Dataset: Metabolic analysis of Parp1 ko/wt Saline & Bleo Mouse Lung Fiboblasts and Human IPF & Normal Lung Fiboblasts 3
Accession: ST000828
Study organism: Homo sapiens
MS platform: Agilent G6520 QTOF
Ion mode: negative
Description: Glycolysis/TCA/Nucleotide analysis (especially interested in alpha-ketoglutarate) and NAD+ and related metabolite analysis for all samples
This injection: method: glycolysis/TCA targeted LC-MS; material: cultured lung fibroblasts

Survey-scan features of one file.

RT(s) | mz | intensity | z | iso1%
1056 | 121.029 | 5.7e3 | 1 | 12
1056 | 165.018 | 5.5e3 | 1 | 12
1057 | 323.027 | 2.8e4 | 1 | 11
1057 | 324.029 | 3.4e3 | - | -
1057 | 380.988 | 1.6e3 | - | -
1061 | 605.997 | 1.7e3 | - | -
1065 | 157.122 | 1.8e3 | - | -
1071 | 353.047 | 1.6e3 | - | -
1072 | 174.946 | 1.0e4 | - | -
1072 | 96.969 | 2.9e3 | - | -
1073 | 234.915 | 2.6e3 | - | -
1073 | 194.905 | 2.2e3 | - | -
1078 | 232.923 | 4.5e3 | - | -
1084 | 249.036 | 2.0e3 | - | -
1085 | 286.910 | 2.7e3 | - | -
1088 | 249.033 | 2.4e3 | - | -
1090 | 134.865 | 3.5e3 | - | -
1095 | 194.905 | 5.0e3 | - | -
1096 | 881.023 | 3.0e3 | - | -
1097 | 134.892 | 1.2e4 | 1 | 13
1099 | 649.098 | 1.7e3 | 1 | 26
1100 | 305.065 | 1.8e3 | - | -
1100 | 136.931 | 1.7e3 | - | -
1102 | 611.142 | 1.0e4 | 1 | 28
1106 | 134.864 | 4.6e3 | - | -
1106 | 132.867 | 4.1e3 | - | -
1109 | 362.049 | 1.1e4 | 1 | 13
1116 | 457.156 | 2.4e4 | 1 | 22
1119 | 261.059 | 1.9e3 | - | -
1123 | 247.040 | 5.6e3 | - | -
1126 | 208.934 | 5.4e3 | 1 | 14
1126 | 487.283 | 1.6e3 | - | -
1127 | 959.989 | 2.8e3 | - | -
1127 | 1176.236 | 1.7e3 | 1 | 54
1127 | 827.985 | 1.7e3 | - | -
1130 | 343.071 | 4.4e3 | - | -
1132 | 347.038 | 1.2e4 | 1 | 11
1133 | 384.994 | 1.8e3 | - | -
1135 | 261.056 | 1.6e3 | - | -
1142 | 312.973 | 2.4e3 | - | -
1144 | 275.016 | 1.3e4 | - | -
1144 | 210.930 | 2.8e3 | - | -
1144 | 312.970 | 2.2e3 | - | -
1148 | 249.036 | 2.7e3 | - | -
1151 | 780.026 | 1.7e3 | - | -
1153 | 272.000 | 2.0e3 | - | -
1154 | 742.065 | 1.7e3 | 1 | 37
1156 | 294.992 | 4.4e3 | 1 | 22
1159 | 191.019 | 1.1e5 | 1 | 8
1159 | 197.039 | 5.9e4 | - | -
1159 | 116.024 | 7.2e3 | - | -
1160 | 301.012 | 2.2e3 | - | -
1160 | 196.035 | 1.9e3 | - | -
1162 | 111.008 | 5.1e3 | 1 | 16
1164 | 222.939 | 1.9e3 | - | -
1165 | 184.984 | 8.0e3 | - | -
1166 | 579.025 | 8.1e3 | 1 | 20
1166 | 173.005 | 4.0e3 | - | -
1166 | 129.019 | 3.6e3 | - | -
1168 | 402.994 | 1.7e3 | - | -
1180 | 402.008 | 5.4e3 | - | -
1192 | 261.058 | 1.7e3 | - | -
1201 | 440.950 | 2.2e3 | - | -
1202 | 402.993 | 1.3e4 | 1 | 17
1203 | 448.002 | 1.9e3 | 1 | 18
1204 | 426.020 | 4.8e4 | 1 | 14
1204 | 441.038 | 5.1e3 | - | -
1205 | 463.976 | 7.2e3 | 1 | 15
1208 | 959.997 | 1.8e3 | - | -
1209 | 440.129 | 3.5e3 | - | -
1221 | 261.058 | 1.6e3 | - | -
1230 | 368.998 | 2.0e3 | - | -
1231 | 302.050 | 8.3e3 | - | -
1231 | 358.015 | 1.8e3 | - | -
1232 | 320.061 | 1.4e4 | 1 | 14
1233 | 240.050 | 2.4e3 | - | -
1236 | 338.987 | 3.2e4 | 1 | 9
1236 | 376.943 | 7.2e3 | 1 | 8
1237 | 360.969 | 2.0e3 | - | -
1239 | 959.991 | 2.5e3 | - | -
1239 | 785.976 | 2.0e3 | - | -
1254 | 442.015 | 1.1e4 | 1 | 13
1270 | 371.535 | 1.7e3 | - | -
1270 | 157.121 | 1.6e3 | - | -
1271 | 371.539 | 1.6e3 | - | -
1272 | 248.971 | 1.8e3 | - | -
1273 | 249.034 | 2.4e3 | - | -
1273 | 744.080 | 1.8e3 | 1 | 30
1276 | 426.022 | 1.8e3 | - | -
1281 | 959.988 | 2.3e3 | - | -
1283 | 249.036 | 2.8e3 | - | -
1286 | 248.973 | 1.7e3 | - | -
1295 | 481.975 | 6.8e3 | 1 | 13
1295 | 519.931 | 1.7e3 | - | -
1305 | 261.056 | 1.7e3 | - | -
1316 | 482.959 | 2.0e4 | 1 | 12
1316 | 520.915 | 4.7e3 | - | -
1316 | 402.992 | 4.4e3 | 1 | 16
1320 | 959.986 | 2.5e3 | - | -
1324 | 191.018 | 3.0e3 | - | -
1326 | 306.074 | 1.7e3 | - | -
1327 | 527.967 | 3.6e3 | - | -
1328 | 505.986 | 7.4e4 | 1 | 13
1328 | 543.942 | 1.3e4 | 1 | 15
1328 | 426.020 | 1.3e4 | 1 | 16
1328 | 581.902 | 2.0e3 | - | -
1328 | 516.019 | 1.7e3 | - | -
1328 | 565.939 | 1.6e3 | 1 | 24
1332 | 194.905 | 2.5e3 | - | -
1341 | 330.916 | 1.6e3 | - | -
1377 | 286.910 | 3.0e3 | - | -
1379 | 521.981 | 1.2e4 | 1 | 15
1380 | 559.937 | 2.1e3 | - | -
1381 | 442.015 | 3.1e3 | 1 | 16
1382 | 249.037 | 2.3e3 | - | -
1410 | 134.894 | 1.7e3 | - | -
1415 | 258.920 | 3.4e3 | - | -
1415 | 959.986 | 1.8e3 | - | -
1416 | 261.056 | 1.7e3 | - | -
1428 | 208.933 | 8.8e3 | - | -
1445 | 210.930 | 4.4e3 | - | -
1447 | 959.990 | 2.0e3 | - | -
1447 | 288.908 | 1.8e3 | - | -
1448 | 232.924 | 5.9e3 | - | -
1451 | 1062.017 | 3.0e3 | - | -
1461 | 174.954 | 2.6e3 | - | -
1464 | 249.036 | 2.1e3 | - | -
1464 | 261.057 | 1.8e3 | 1 | 21
1476 | 261.056 | 1.7e3 | - | -
1492 | 959.991 | 1.8e3 | - | -
1501 | 336.897 | 1.8e3 | 1 | 27
1504 | 330.916 | 1.9e3 | - | -
1520 | 174.955 | 2.5e3 | - | -
1545 | 312.906 | 1.9e3 | - | -
1546 | 261.057 | 1.8e3 | - | -
1547 | 959.986 | 1.6e3 | - | -
1549 | 330.917 | 1.7e3 | - | -
1568 | 286.911 | 3.4e3 | - | -
1575 | 330.915 | 1.7e3 | 1 | 35
1576 | 330.919 | 1.7e3 | - | -
1579 | 261.059 | 1.7e3 | - | -
1598 | 172.957 | 2.1e4 | - | -
1603 | 136.935 | 2.6e3 | - | -
1604 | 154.946 | 1.1e4 | - | -
1610 | 173.957 | 2.9e3 | - | -
1611 | 343.071 | 1.7e3 | - | -
1612 | 174.957 | 2.1e3 | - | -
1620 | 1042.040 | 1.7e3 | - | -
1623 | 176.044 | 1.6e3 | - | -
1625 | 235.181 | 1.8e3 | - | -
1630 | 241.218 | 3.7e3 | - | -
1631 | 241.216 | 4.3e3 | - | -
1631 | 253.216 | 2.2e3 | 1 | 22
1631 | 235.180 | 2.1e3 | - | -
1632 | 311.168 | 7.6e3 | 1 | 23
1636 | 959.989 | 1.9e3 | - | -
1639 | 487.282 | 1.9e3 | - | -
1645 | 285.099 | 2.0e3 | 1 | 25
1648 | 194.906 | 1.8e3 | - | -
1660 | 285.101 | 2.1e3 | - | -
1664 | 235.181 | 1.9e3 | - | -
1679 | 285.099 | 2.5e3 | - | -
1690 | 217.002 | 4.4e3 | - | -
1705 | 959.984 | 2.3e3 | - | -
1708 | 253.217 | 1.7e3 | - | -
1709 | 249.035 | 4.3e3 | 1 | 11
1729 | 959.982 | 3.3e3 | 1 | 11
1729 | 581.956 | 2.1e3 | - | -
1739 | 227.200 | 1.6e3 | - | -
1770 | 285.099 | 2.8e3 | - | -
1787 | 194.905 | 3.5e3 | - | -
1790 | 136.891 | 3.1e3 | - | -
1797 | 983.992 | 1.6e3 | - | -
1799 | 249.035 | 4.8e3 | - | -
1804 | 285.100 | 2.8e3 | - | -
1811 | 241.216 | 3.0e3 | - | -
1812 | 176.044 | 1.9e3 | - | -
1826 | 896.017 | 9.4e3 | 1 | 20
1826 | 1176.233 | 2.4e3 | 1 | 43
1826 | 941.001 | 2.2e3 | - | -
1826 | 284.266 | 1.7e3 | - | -
1826 | 715.973 | 1.7e3 | - | -
1826 | 253.217 | 1.7e3 | - | -
1842 | 232.924 | 1.7e3 | - | -
1867 | 208.071 | 1.6e3 | - | -
1873 | 210.931 | 1.8e3 | - | -
1879 | 241.217 | 2.0e3 | - | -
1884 | 171.137 | 2.0e3 | - | -
1885 | 157.122 | 2.5e3 | - | -
1891 | 248.043 | 1.8e3 | - | -
1909 | 116.973 | 1.9e3 | - | -
1914 | 208.071 | 1.6e3 | - | -
1924 | 176.044 | 2.0e3 | - | -
1950 | 227.201 | 1.8e3 | - | -
1963 | 171.137 | 1.9e3 | - | -
1977 | 248.042 | 1.8e3 | - | -
1985 | 715.973 | 1.6e3 | - | -
1998 | 210.931 | 1.7e3 | - | -
2009 | 285.100 | 3.0e3 | - | -
2068 | 194.905 | 2.4e3 | - | -
